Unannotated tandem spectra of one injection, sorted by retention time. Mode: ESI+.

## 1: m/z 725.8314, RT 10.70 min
186.121	38
196.095	52
244.165	23
380.235	25
389.253	32
409.264	40
438.279	27
444.380	24
447.266	27
467.295	38
467.808	25
554.366	23
563.377	23
621.418	44
679.459	36
685.436	78
686.412	40
686.453	50
693.511	41
706.656	24
712.666	25
722.531	36
722.578	49
722.621	35
722.670	50
722.710	74
723.600	100
725.830	67

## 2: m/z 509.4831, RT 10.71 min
96.083	3
166.147	4
256.264	5
283.263	5
507.464	13
509.483	100

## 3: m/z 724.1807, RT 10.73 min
175.136	28
186.124	46
215.146	38
244.163	27
313.199	27
351.230	32
380.248	42
389.253	46
438.286	59
447.240	24
447.298	31
466.318	24
467.310	38
496.334	46
496.838	43
505.344	32
563.356	29
653.551	26
679.455	34
685.433	58
709.591	30
720.589	25
721.630	100
721.684	96
722.515	34
722.567	56
722.618	54
722.665	90

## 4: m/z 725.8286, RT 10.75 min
186.121	5
196.100	6
215.150	5
273.190	4
342.225	3
371.239	5
380.251	4
380.744	4
389.249	6
409.266	8
409.762	4
438.282	5
438.803	3
447.289	4
467.313	3
496.331	5
505.347	3
525.853	4
563.365	3
621.415	4
685.432	6
686.432	5
722.592	6
722.644	5
722.702	6
723.564	11
723.659	7
725.833	100

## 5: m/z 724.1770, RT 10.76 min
117.086	46
175.128	38
186.122	80
215.152	63
273.183	33
313.192	29
342.223	33
351.221	33
380.252	67
389.250	38
409.265	73
409.764	40
438.294	61
447.298	38
467.308	66
467.805	31
505.330	34
621.422	39
654.547	35
679.461	54
685.429	100
720.673	40
721.510	45
721.594	84
721.665	56
721.691	61
722.582	45
722.638	54

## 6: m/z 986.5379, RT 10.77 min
146.983	24
184.079	8
577.527	5
578.521	4
599.499	21
600.507	11
601.518	4
723.497	22
724.431	5
724.498	13
725.507	6
750.505	4
780.542	4
781.564	4
782.330	4
782.409	8
782.500	22
782.564	100
783.422	5
783.574	51
784.565	12
808.571	6
809.573	7
850.473	3
850.540	9
982.669	9
983.708	4
984.668	5

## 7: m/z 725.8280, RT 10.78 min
186.127	7
196.098	5
215.138	4
247.822	3
371.238	4
380.252	5
389.251	3
409.262	8
438.285	7
438.789	6
447.290	6
467.314	4
467.804	4
496.327	5
496.832	7
505.314	4
525.360	4
563.368	4
621.421	5
679.465	4
685.432	12
686.444	4
722.539	3
722.681	6
723.513	4
723.579	8
723.663	5
725.834	100

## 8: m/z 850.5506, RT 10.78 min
146.981	81
164.993	8
467.259	5
577.516	18
578.515	9
579.525	3
597.478	4
599.499	40
600.497	18
723.489	51
724.442	10
724.492	22
725.486	4
780.539	4
781.566	5
782.286	3
782.395	5
782.453	8
782.571	100
783.568	55
784.485	4
784.552	8
846.773	4
847.610	4
847.758	5
848.515	3
848.603	3
848.688	4

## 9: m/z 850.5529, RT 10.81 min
146.981	90
147.982	5
164.989	6
467.248	4
526.330	4
577.457	7
577.513	25
578.503	6
578.530	7
579.547	3
599.500	60
600.505	29
601.501	5
723.487	60
724.407	7
724.495	22
725.494	10
780.536	3
782.384	4
782.565	100
783.372	4
783.570	47
784.570	19
846.782	4
847.714	5
847.782	5
848.558	5
848.760	4

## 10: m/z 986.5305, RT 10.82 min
146.958	6
146.981	35
158.970	5
184.074	6
199.149	5
577.537	10
599.504	19
600.506	11
603.544	4
723.376	4
723.409	6
723.498	37
724.495	15
749.522	6
780.494	5
780.565	4
782.297	4
782.355	4
782.568	100
783.569	54
784.576	12
808.581	17
809.577	5
810.589	7
850.558	6
917.669	5
982.688	7
983.671	10

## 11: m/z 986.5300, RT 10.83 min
146.981	32
184.060	5
577.514	14
599.497	14
600.499	6
723.494	36
724.443	7
724.491	14
725.515	6
749.512	5
780.552	7
782.452	19
782.569	100
783.460	8
783.570	46
784.483	6
784.543	11
784.581	10
785.572	8
808.576	7
809.559	7
810.607	5
850.558	5
851.570	5
982.690	15
983.677	5
984.788	5
984.847	5

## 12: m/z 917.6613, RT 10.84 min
146.983	65
164.991	6
243.066	4
425.221	10
493.303	4
494.287	5
525.306	4
577.515	22
578.511	5
599.498	46
600.509	22
723.483	49
724.499	22
725.493	7
782.386	7
782.441	11
782.566	100
782.660	4
783.467	9
783.566	68
784.436	4
784.562	14
808.540	4
850.557	5
885.625	5
914.774	4
915.623	20
917.667	64

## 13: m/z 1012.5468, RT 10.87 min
146.983	25
164.988	3
226.953	4
599.503	3
625.440	4
625.518	20
626.486	5
627.515	3
749.353	3
749.508	28
750.498	10
751.496	4
782.567	4
783.595	3
784.584	3
804.482	5
805.475	4
806.460	3
808.451	8
808.583	100
809.589	56
810.442	4
810.514	5
810.594	17
811.511	4
811.600	5
876.578	5
877.577	5

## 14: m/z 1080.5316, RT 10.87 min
146.984	9
226.955	5
599.496	4
603.491	3
625.493	9
626.515	4
627.525	6
723.483	4
749.509	18
750.519	14
751.509	5
782.572	11
783.581	5
804.464	5
805.471	3
806.483	6
808.378	3
808.579	100
809.591	37
810.583	20
811.601	6
832.580	4
876.575	8
1076.749	5
1077.262	7
1077.785	4
1078.278	6
1078.770	4

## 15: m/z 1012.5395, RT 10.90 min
146.981	18
184.068	3
226.949	4
465.227	4
603.501	5
625.422	5
625.465	8
625.521	20
626.512	5
723.515	3
749.436	8
749.512	27
750.512	12
751.508	3
782.584	6
804.477	7
805.486	5
806.430	3
806.506	4
808.392	4
808.580	100
809.417	4
809.587	42
810.574	16
811.608	6
876.591	5
877.541	5
877.579	4

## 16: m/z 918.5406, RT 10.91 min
146.983	59
164.990	4
425.226	7
426.232	4
577.517	18
578.530	6
599.334	4
599.380	4
599.493	40
600.403	4
600.506	15
647.491	4
709.472	4
723.356	6
723.497	45
724.496	20
725.506	6
780.475	5
781.559	5
782.407	7
782.571	100
783.485	13
783.568	38
784.559	11
808.587	4
886.640	4
915.638	12
916.663	13

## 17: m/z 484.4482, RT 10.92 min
98.099	2
102.090	2
149.124	2
161.138	2
191.115	2
248.188	2
275.102	2
283.266	2
435.205	2
435.238	3
437.261	9
438.273	3
466.467	3
467.415	5
468.407	2
482.441	2
484.449	100

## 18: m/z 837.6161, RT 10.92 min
114.126	20
146.980	100
147.985	4
184.073	82
212.105	55
213.105	5
465.238	7
603.534	19
604.546	7
625.518	28
626.507	15
627.511	5
650.516	12
651.517	6
749.515	26
750.507	13
770.541	4
774.501	9
775.512	4
782.577	5
833.526	5
833.580	6
833.606	7
833.785	4
834.598	7
835.598	4
835.655	5
837.616	32

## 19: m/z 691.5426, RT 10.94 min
217.163	2
335.293	2
393.220	6
450.423	2
621.522	3
659.516	100
660.398	4
660.523	45
661.515	11
662.503	3
687.649	2
688.501	3
688.559	5
688.631	15
689.639	10
691.543	95

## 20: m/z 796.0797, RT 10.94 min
100.111	21
146.980	57
164.992	13
184.073	100
185.078	9
212.109	7
599.500	15
600.502	10
611.498	8
625.471	7
625.524	21
626.511	13
660.589	8
662.607	8
723.502	21
724.489	9
749.514	36
750.467	8
750.517	12
751.508	10
782.562	49
783.572	23
784.559	8
786.601	16
793.644	13
793.695	13
793.737	9
794.525	12

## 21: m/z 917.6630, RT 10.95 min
146.982	59
184.081	3
357.155	3
425.225	6
577.509	15
578.522	4
597.500	4
599.496	34
600.407	3
600.518	10
638.553	4
723.376	4
723.436	15
723.494	52
724.380	4
724.490	20
725.503	6
749.513	4
780.507	7
782.410	7
782.566	77
783.573	51
784.472	4
784.563	9
858.652	3
915.654	12
915.862	4
917.670	100

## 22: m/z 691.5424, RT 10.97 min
149.094	3
157.101	2
240.262	3
311.285	2
393.226	5
620.413	2
620.590	2
659.307	3
659.511	96
660.282	3
660.379	4
660.513	45
661.468	3
661.521	5
674.604	5
687.632	4
688.546	2
688.649	10
689.493	2
689.619	10
689.678	10
691.542	100

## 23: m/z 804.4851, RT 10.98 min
146.981	100
164.996	4
184.068	3
188.013	2
198.085	3
247.239	2
465.242	5
469.271	3
486.266	4
506.362	3
524.298	3
526.251	2
603.531	38
604.541	4
623.503	3
625.513	77
626.520	7
747.496	2
749.510	59
750.511	7
801.564	2
802.716	3
804.485	13

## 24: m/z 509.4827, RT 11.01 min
240.265	2
256.261	4
257.262	5
283.269	3
507.439	3
509.483	100

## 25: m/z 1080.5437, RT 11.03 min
146.982	15
226.951	4
603.524	5
604.519	3
625.499	8
626.523	9
749.426	6
749.503	21
750.510	11
751.513	6
782.466	5
782.573	18
783.508	4
804.449	6
805.486	7
808.413	5
808.584	100
809.475	9
809.595	64
810.447	4
810.530	10
810.596	22
811.597	8
812.564	3
876.569	8
877.461	3
877.586	4
944.566	4

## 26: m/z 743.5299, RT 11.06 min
175.137	35
184.069	35
186.123	100
215.147	43
331.206	46
380.249	38
389.243	53
409.263	99
438.284	54
438.786	33
447.296	65
467.309	82
496.329	46
505.339	36
525.312	39
525.351	58
525.849	36
621.388	46
679.466	57
680.458	40
737.508	35
740.613	33
740.660	39
740.684	38
741.452	41
741.557	42
741.661	43
741.704	35

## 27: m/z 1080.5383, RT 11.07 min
146.981	17
165.004	4
184.066	4
625.468	4
625.526	10
626.497	7
723.480	4
749.403	7
749.519	22
750.500	10
751.513	5
782.573	13
804.391	4
804.469	6
804.488	7
805.480	5
806.553	4
807.494	6
808.576	100
809.462	10
809.581	52
810.536	7
810.585	18
811.569	6
832.589	4
833.523	4
876.558	6
877.564	4

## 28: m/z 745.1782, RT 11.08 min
117.090	5
157.099	5
184.070	16
186.126	5
215.147	9
273.191	6
313.198	7
342.216	7
351.228	5
371.246	5
380.240	10
389.241	5
409.263	9
409.755	5
438.275	10
467.268	5
467.311	8
496.336	8
496.832	6
621.395	6
679.457	5
737.503	7
742.566	5
742.609	6
742.680	8
743.570	6
743.678	7
745.178	100

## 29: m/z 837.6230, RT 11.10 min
114.127	19
115.128	6
146.938	5
146.981	100
164.992	17
184.072	67
212.103	69
465.240	6
534.401	5
603.536	23
604.532	9
625.514	53
626.521	26
627.524	8
629.547	4
650.523	20
651.527	14
749.509	33
750.516	19
751.508	5
774.512	10
775.530	6
833.598	15
834.604	17
834.688	13
835.618	12
835.683	11
837.619	37

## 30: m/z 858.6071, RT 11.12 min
114.129	16
146.982	100
155.178	11
184.074	36
185.079	12
469.263	15
649.433	18
649.521	60
650.506	17
651.476	11
653.548	25
675.367	12
675.528	83
676.498	30
677.540	17
773.492	28
774.468	15
774.500	18
788.504	11
789.516	12
799.426	13
799.510	44
800.445	14
800.535	49
856.589	12
856.701	17
856.751	22
858.609	42

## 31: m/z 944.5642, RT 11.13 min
109.102	2
146.983	48
164.988	3
226.948	3
603.543	10
604.533	5
605.540	3
625.319	3
625.522	34
626.523	16
627.542	5
749.359	3
749.516	38
750.511	23
751.519	12
804.494	3
805.472	6
805.519	3
806.523	3
808.370	4
808.590	100
809.430	3
809.594	48
810.582	17
811.551	3
811.615	6
915.660	5
916.661	3

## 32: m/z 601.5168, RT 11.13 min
266.287	5
305.247	16
319.214	5
319.260	18
323.309	5
334.337	6
335.335	9
336.350	7
369.271	4
449.404	4
584.603	6
598.516	4
599.566	5
601.517	100

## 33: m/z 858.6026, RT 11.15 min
114.121	15
146.983	100
164.993	9
184.067	11
187.148	11
203.170	9
627.523	11
649.413	13
649.498	42
650.518	19
653.566	11
654.557	21
675.395	9
675.478	14
675.538	60
676.533	35
677.563	10
773.518	21
774.517	14
799.535	26
800.497	14
800.543	18
801.517	12
808.578	10
855.520	9
856.710	12
856.756	11
858.594	49

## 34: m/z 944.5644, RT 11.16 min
146.982	48
164.994	5
524.314	4
603.536	11
604.538	7
625.519	39
626.487	8
626.524	17
627.524	8
749.511	46
750.516	21
751.527	8
752.523	6
782.574	4
804.488	5
805.486	6
806.507	6
808.421	6
808.587	100
809.374	4
809.446	6
809.479	7
809.590	58
810.498	4
810.595	24
811.593	10
812.586	3
915.676	7

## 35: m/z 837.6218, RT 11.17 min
114.128	22
146.982	100
164.992	5
184.074	52
185.079	5
212.105	53
226.949	4
603.533	21
604.542	9
625.518	33
626.481	7
626.525	15
627.512	5
628.535	7
650.520	13
651.520	9
652.555	6
749.366	5
749.516	32
750.521	17
774.520	9
801.594	4
833.558	12
833.614	23
834.613	27
835.619	13
835.661	12
837.626	34

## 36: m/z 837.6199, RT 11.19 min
114.126	16
146.982	100
147.982	7
164.996	6
184.073	76
185.077	6
212.103	43
213.112	6
243.068	6
603.536	20
604.548	8
625.517	36
626.466	8
626.517	29
627.530	5
650.521	16
651.523	9
652.525	5
749.507	22
750.514	13
774.524	10
802.591	10
833.596	31
834.472	5
834.612	46
834.689	12
835.626	23
837.620	28

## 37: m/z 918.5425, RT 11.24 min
146.981	60
231.041	3
467.243	3
577.517	13
578.516	7
579.514	3
599.503	31
600.498	14
601.481	4
723.412	4
723.490	39
724.507	15
725.513	5
781.483	4
782.365	5
782.566	100
783.497	7
783.576	45
784.470	4
784.572	15
785.543	3
808.586	4
851.565	3
885.639	4
886.638	4
915.654	8
916.640	4
916.696	3

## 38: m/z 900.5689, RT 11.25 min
146.983	72
184.061	10
298.146	9
625.524	19
649.443	9
649.515	50
650.514	30
723.444	9
749.474	11
749.506	12
750.490	11
773.446	15
773.503	37
774.503	25
782.565	19
783.580	13
808.587	11
828.522	9
830.413	18
830.500	100
831.502	64
832.491	44
832.582	49
833.512	16
833.588	31
834.592	21
836.625	12
897.553	10

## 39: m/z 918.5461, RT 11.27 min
146.982	47
147.984	7
184.073	9
243.041	5
526.316	6
577.465	7
577.510	15
578.528	8
597.477	5
599.500	48
600.499	17
601.493	5
601.517	7
723.392	10
723.491	63
724.499	27
725.482	5
780.471	6
782.566	100
783.442	10
783.575	44
784.481	5
784.579	17
885.623	5
915.614	7
915.655	12
916.661	10
916.826	5

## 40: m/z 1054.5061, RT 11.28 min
146.979	31
226.959	6
296.138	6
527.312	7
577.515	5
599.427	5
599.500	12
723.510	16
724.455	8
724.486	8
724.529	8
725.422	7
725.488	11
780.542	9
782.400	8
782.565	100
783.401	7
783.460	6
783.565	29
784.532	9
784.578	15
808.532	9
808.607	23
809.446	7
809.586	11
832.595	7
920.411	6
920.653	6

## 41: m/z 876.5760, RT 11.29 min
146.982	96
147.989	3
164.992	7
196.095	3
465.229	3
603.441	3
603.536	26
604.541	7
605.542	4
625.518	63
626.523	33
627.516	8
628.531	2
749.514	57
750.514	28
751.419	3
751.521	9
804.490	3
805.495	4
806.494	5
807.502	4
808.359	3
808.480	13
808.587	100
809.588	52
810.595	21
811.597	5
876.576	3

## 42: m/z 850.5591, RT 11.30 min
121.102	3
146.980	79
164.993	13
235.049	4
467.254	4
577.519	27
578.498	7
578.526	10
579.519	7
597.479	3
599.503	50
600.422	3
600.499	21
601.512	4
723.308	4
723.370	5
723.497	52
724.502	25
725.499	8
780.482	6
782.426	9
782.575	100
783.412	5
783.573	47
784.577	18
848.516	4
848.762	5
850.565	4

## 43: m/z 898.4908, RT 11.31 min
146.982	23
158.969	8
196.101	13
283.316	7
526.268	6
649.514	21
650.511	10
723.487	8
773.514	16
774.489	6
782.533	8
782.592	10
808.562	11
809.590	10
826.454	7
826.532	6
827.540	10
828.524	9
830.378	18
830.499	100
831.496	31
832.463	12
832.528	26
832.597	44
833.491	7
833.590	15
834.488	7
895.845	6

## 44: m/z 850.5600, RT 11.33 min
109.108	3
146.983	95
147.982	5
164.998	6
255.280	5
467.263	7
577.522	22
578.527	5
579.523	4
599.496	57
600.428	4
600.507	18
601.510	5
649.518	4
723.498	54
724.321	3
724.421	5
724.495	24
725.516	11
780.543	4
782.322	3
782.382	6
782.573	100
783.575	47
784.583	10
785.567	4
847.660	3
848.615	5

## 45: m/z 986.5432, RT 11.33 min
146.981	34
164.991	5
226.955	5
577.488	6
578.537	5
599.484	20
600.468	6
625.504	5
723.499	39
724.473	6
724.508	12
780.567	11
781.553	5
782.379	6
782.417	7
782.571	100
783.452	6
783.577	53
784.436	5
784.555	7
784.592	11
785.580	7
808.585	10
809.592	6
846.612	10
850.566	11
851.539	7
984.681	6

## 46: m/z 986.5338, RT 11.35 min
146.982	37
164.995	6
184.072	5
226.938	7
441.245	5
577.523	11
599.491	24
600.495	9
613.493	4
625.503	4
723.407	5
723.439	6
723.500	29
724.496	19
725.511	5
780.517	6
781.578	5
782.427	9
782.573	100
783.580	44
784.584	11
785.578	7
808.505	5
808.584	7
850.554	8
851.561	4
982.670	5
984.776	5

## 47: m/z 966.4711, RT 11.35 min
146.979	15
212.107	8
603.526	11
649.508	16
650.525	10
749.507	12
773.503	18
774.516	9
782.444	9
782.502	8
782.573	20
783.527	11
783.574	10
808.527	14
808.571	25
809.588	14
810.584	10
830.361	8
830.417	23
830.495	100
831.377	10
831.441	16
831.497	64
832.518	30
832.570	29
833.583	19
963.678	9
964.670	11

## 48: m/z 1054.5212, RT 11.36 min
101.123	5
146.983	41
199.087	6
212.120	5
226.950	6
270.950	5
577.537	5
579.498	6
599.455	12
599.512	8
602.516	6
723.381	6
723.489	19
724.500	11
749.514	7
782.567	100
783.575	39
784.572	13
799.530	5
808.496	7
808.597	30
809.521	7
809.578	11
810.611	12
830.472	7
833.597	6
851.538	9
918.664	5

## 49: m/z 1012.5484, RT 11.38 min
146.983	17
158.958	3
226.953	4
603.497	4
603.528	7
604.525	3
625.445	3
625.519	16
626.437	2
626.515	8
627.535	4
628.536	2
749.517	24
750.485	15
751.527	6
782.564	8
783.560	4
804.481	2
805.436	3
805.483	3
806.491	6
808.437	9
808.582	100
809.386	4
809.586	59
810.597	14
811.593	7
876.572	9

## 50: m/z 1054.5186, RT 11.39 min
146.981	12
226.956	8
513.414	6
525.285	7
577.504	9
599.497	18
600.501	16
625.521	8
649.508	6
723.513	33
724.496	19
749.509	13
780.546	8
782.413	6
782.565	100
783.568	45
784.525	10
784.575	14
808.526	11
808.575	22
810.594	9
830.433	9
830.497	9
832.506	6
833.542	6
850.567	17
920.914	6

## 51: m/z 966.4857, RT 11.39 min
146.982	44
281.068	15
526.268	9
599.503	8
649.510	24
650.495	8
723.506	9
724.487	12
749.514	18
750.510	8
773.512	25
774.521	10
782.564	18
783.550	9
783.578	10
808.579	15
810.547	10
827.522	13
828.514	15
830.381	9
830.495	100
831.445	16
831.507	63
832.489	20
832.577	41
833.504	9
833.586	14
962.680	8

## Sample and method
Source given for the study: animalia
MS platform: maXis
Preparation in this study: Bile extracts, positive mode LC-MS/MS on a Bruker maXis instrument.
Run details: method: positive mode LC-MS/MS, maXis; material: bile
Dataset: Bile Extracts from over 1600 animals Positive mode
